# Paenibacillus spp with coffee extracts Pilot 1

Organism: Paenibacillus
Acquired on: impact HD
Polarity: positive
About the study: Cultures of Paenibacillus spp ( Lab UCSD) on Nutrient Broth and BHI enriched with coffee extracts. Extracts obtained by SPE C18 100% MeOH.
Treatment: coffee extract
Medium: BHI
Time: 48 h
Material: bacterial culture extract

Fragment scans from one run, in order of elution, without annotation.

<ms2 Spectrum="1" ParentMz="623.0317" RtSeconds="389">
<m_z>287.9314 289.9292 331.9416 351.9514 353.9455 393.9611 395.9580 413.9691 415.9659 455.9813 457.9789 475.9900 477.9841 478.9853 540.0041 541.0065 558.0154 623.0312</m_z>
<I>482 871 1442 1059 562 2236 462 1668 1579 1847 566 2715 3396 486 9802 844 3994 9999</I>
</ms2>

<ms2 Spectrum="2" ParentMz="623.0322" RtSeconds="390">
<m_z>269.9191 287.9333 289.9302 331.9431 351.9492 353.9428 393.9604 395.9589 413.9709 415.9629 455.9814 457.9782 475.9880 477.9832 540.0037 541.0087 558.0166 623.0325</m_z>
<I>565 719 746 1405 859 602 2171 486 1563 1266 2390 525 1869 3283 9999 694 2796 7293</I>
</ms2>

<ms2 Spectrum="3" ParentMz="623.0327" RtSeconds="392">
<m_z>287.9323 289.9288 331.9441 333.9376 351.9497 373.9575 391.9656 393.9615 413.9716 415.9638 455.9808 457.9787 475.9879 477.9844 540.0037 541.0056 558.0146 623.0310</m_z>
<I>702 988 1383 680 1131 626 693 3001 1725 1855 2345 705 2664 4017 9999 1096 3313 8545</I>
</ms2>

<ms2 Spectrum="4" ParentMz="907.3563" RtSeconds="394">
<m_z>515.1926 907.3555</m_z>
<I>97 9999</I>
</ms2>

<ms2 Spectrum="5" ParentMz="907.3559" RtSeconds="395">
<m_z>515.1934 907.3568</m_z>
<I>73 9999</I>
</ms2>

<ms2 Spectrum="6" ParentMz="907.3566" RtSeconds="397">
<m_z>515.1938 907.3560</m_z>
<I>98 9999</I>
</ms2>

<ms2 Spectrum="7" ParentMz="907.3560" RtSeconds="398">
<m_z>515.1939 907.3558</m_z>
<I>128 9999</I>
</ms2>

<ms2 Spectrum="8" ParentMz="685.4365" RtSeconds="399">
<m_z>214.9484 230.0964 240.9489 243.1199 329.2318 519.2504 616.5760 683.4252 685.4383</m_z>
<I>167 157 133 133 148 162 140 118 9999</I>
</ms2>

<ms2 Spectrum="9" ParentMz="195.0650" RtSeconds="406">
<m_z>70.0258 82.0135 83.0231 98.0301 107.0278 109.0067 110.0386 111.0223 123.0114 138.0370 139.0406 154.0458 195.0650</m_z>
<I>301 167 748 218 132 598 3254 464 1882 9999 474 138 2607</I>
</ms2>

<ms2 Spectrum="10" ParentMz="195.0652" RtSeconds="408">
<m_z>69.0051 72.0414 83.0226 97.0053 109.0069 110.0386 111.0217 123.0115 124.0133 124.0832 138.0369 139.0386 195.0653</m_z>
<I>273 164 828 127 379 2619 243 1568 149 261 9999 580 1819</I>
</ms2>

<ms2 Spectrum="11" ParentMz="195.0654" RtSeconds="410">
<m_z>69.0049 81.0084 83.0238 97.0063 109.0081 110.0381 111.0419 123.0123 124.0800 138.0371 139.0408 153.0444 154.0430 195.0653</m_z>
<I>229 129 983 129 560 2946 136 1177 134 9999 430 127 168 2658</I>
</ms2>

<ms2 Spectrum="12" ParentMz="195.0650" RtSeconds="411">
<m_z>69.0042 83.0229 98.0222 109.0059 110.0383 111.0228 123.0113 136.0204 138.0370 139.0392 151.0779 154.0444 195.0650</m_z>
<I>344 741 214 468 2732 191 1590 174 9999 319 136 204 2234</I>
</ms2>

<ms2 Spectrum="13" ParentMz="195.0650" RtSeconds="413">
<m_z>69.0057 81.0063 83.0223 98.0235 109.0052 110.0377 111.0232 111.0399 123.0122 124.0145 124.0831 136.0445 138.0374 139.0425 140.0414 154.0438 195.0647</m_z>
<I>198 138 936 138 226 2285 129 207 1789 191 146 179 9999 508 157 155 3108</I>
</ms2>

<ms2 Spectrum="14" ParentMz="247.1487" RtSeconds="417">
<m_z>83.0225 98.0240 107.0257 124.0556 125.0580 148.0597 165.0884</m_z>
<I>759 321 453 9999 1014 1863 882</I>
</ms2>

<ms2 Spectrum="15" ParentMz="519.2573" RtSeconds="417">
<m_z>64.9389 104.9589 123.0851 128.9216 172.9531 184.8657 303.0306 444.3824 446.4019 517.3658 517.4342 517.4650 519.2585</m_z>
<I>242 365 575 202 352 281 189 260 181 388 223 349 9999</I>
</ms2>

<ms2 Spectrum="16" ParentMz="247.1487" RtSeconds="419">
<m_z>104.9597 107.0258 124.0561 125.0590 148.0589 165.0893 184.8666</m_z>
<I>405 463 9999 547 3628 1130 410</I>
</ms2>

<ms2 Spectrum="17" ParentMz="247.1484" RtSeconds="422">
<m_z>83.0243 107.0273 120.0471 124.0557 125.0573 148.0591 149.0641 154.0453 165.0868</m_z>
<I>327 635 612 9999 659 1905 785 364 1153</I>
</ms2>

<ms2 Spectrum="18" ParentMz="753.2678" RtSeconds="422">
<m_z>88.0770 172.9548 198.9551 200.9304 214.9472 228.9619 240.9474 252.8575 254.9622 344.1733 467.2995 496.3229 519.2545 615.5828 685.4390 686.4387 751.4022 753.2700</m_z>
<I>845 815 1003 860 673 943 666 666 830 1159 823 890 1593 1092 3163 1272 755 9999</I>
</ms2>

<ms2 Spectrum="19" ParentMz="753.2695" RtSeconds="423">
<m_z>88.0767 172.9557 198.9552 214.9444 228.9652 240.9466 344.1679 397.2450 438.2805 519.2578 520.2585 525.3467 525.8550 587.5383 685.4372 686.4394 750.2944 753.2682</m_z>
<I>617 575 727 654 642 929 801 581 1008 1394 819 526 623 507 3293 1431 532 9999</I>
</ms2>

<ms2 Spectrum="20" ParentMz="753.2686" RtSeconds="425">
<m_z>88.0764 172.9539 198.9510 214.9467 228.9623 254.9635 409.2533 467.2998 473.9757 519.2610 583.3867 587.5535 685.4355 686.4446 699.4663 750.2983 750.5106 753.2696</m_z>
<I>1716 660 1042 961 543 770 704 675 646 1746 594 814 4130 1952 822 881 616 9999</I>
</ms2>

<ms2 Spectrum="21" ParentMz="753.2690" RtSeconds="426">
<m_z>88.0762 175.0129 198.9516 214.9466 228.9640 230.9275 254.9710 473.9700 519.2636 520.2527 669.2687 670.9719 685.4373 686.4410 696.3709 750.1087 750.3053 753.2703</m_z>
<I>1084 644 494 865 451 440 510 827 1369 467 489 435 2448 811 446 505 720 9999</I>
</ms2>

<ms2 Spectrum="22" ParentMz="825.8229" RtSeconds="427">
<m_z>435.2672 496.3242 513.0112 670.4572 686.4370 737.5044 768.0373 768.2783 789.8002 811.0618 811.3105 811.5613 811.8128 812.0645 812.3127 822.3173 822.5664 825.8235</m_z>
<I>726 635 675 709 1543 658 947 896 743 2734 5348 5547 3454 1786 1265 777 1736 9999</I>
</ms2>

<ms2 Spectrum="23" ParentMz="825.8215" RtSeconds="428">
<m_z>435.2766 438.2849 493.9877 641.4350 767.7818 768.0211 768.2842 768.5560 782.2966 789.7947 811.0646 811.3114 811.5616 811.8191 812.0696 822.3198 822.5757 825.8215</m_z>
<I>718 580 551 556 903 708 570 509 646 784 2215 4984 3516 3185 1374 542 561 9999</I>
</ms2>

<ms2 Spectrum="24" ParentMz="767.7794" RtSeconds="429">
<m_z>102.0926 104.9594 176.0421 240.9500 343.2050 685.4359 686.4366 753.0168 753.2657 753.5227 753.7713 754.0302 754.2776 764.2686 764.5270 765.0292 765.5311 767.7792</m_z>
<I>593 476 445 646 445 1339 524 2980 4129 4267 1958 714 508 794 1429 455 445 9999</I>
</ms2>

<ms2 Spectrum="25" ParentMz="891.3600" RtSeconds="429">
<m_z>158.9395 214.9462 254.9687 415.1368 416.1459 851.5821 873.5991 873.8452 887.8674 888.1097 888.3426 889.4786 891.3615</m_z>
<I>99 96 126 363 85 83 106 138 165 169 112 118 9999</I>
</ms2>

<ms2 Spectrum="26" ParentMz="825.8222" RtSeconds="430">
<m_z>214.9466 371.2336 409.2604 415.9291 473.9700 493.3225 686.4440 782.5358 804.8058 811.0607 811.3085 811.5599 811.8190 812.0762 812.3344 822.5496 823.5660 825.8195</m_z>
<I>622 533 689 640 1116 507 769 449 520 2026 2746 3601 2710 1173 689 613 684 9999</I>
</ms2>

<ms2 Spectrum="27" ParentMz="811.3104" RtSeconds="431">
<m_z>380.2357 474.3060 493.3256 532.3501 587.5497 728.9947 753.0197 753.2674 753.5214 753.7701 767.5289 767.7764 768.0329 768.2781 778.7835 809.4587 809.5588 811.3104</m_z>
<I>625 1158 489 537 576 568 572 1545 947 568 1158 1488 1655 959 546 585 541 9999</I>
</ms2>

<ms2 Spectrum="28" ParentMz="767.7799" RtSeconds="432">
<m_z>102.0929 176.0389 186.9747 214.9471 228.9628 454.9600 685.4316 686.4349 753.0212 753.2728 753.5214 753.7739 754.0198 764.1907 764.2764 764.5200 765.5372 767.7770</m_z>
<I>630 517 763 670 714 547 695 591 1916 3025 3733 3127 1360 561 1232 1413 576 9999</I>
</ms2>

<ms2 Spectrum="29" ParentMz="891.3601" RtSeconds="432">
<m_z>158.9393 214.9476 226.9329 228.9649 240.9457 415.1358 519.2609 570.7127 811.5676 815.5579 825.7993 826.5771 887.8616 888.1094 888.6106 889.1063 891.3582</m_z>
<I>254 403 192 409 179 799 249 222 322 233 184 187 195 298 222 192 9999</I>
</ms2>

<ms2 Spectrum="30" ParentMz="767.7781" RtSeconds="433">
<m_z>102.0948 214.9473 519.2590 641.4282 685.4325 686.4305 753.0128 753.2659 753.5193 753.7670 754.0208 764.2783 764.5305 764.7792 765.2940 765.4288 765.5085 767.7767</m_z>
<I>1047 767 580 562 1788 478 2285 3877 3842 2322 803 1467 1000 405 518 518 405 9999</I>
</ms2>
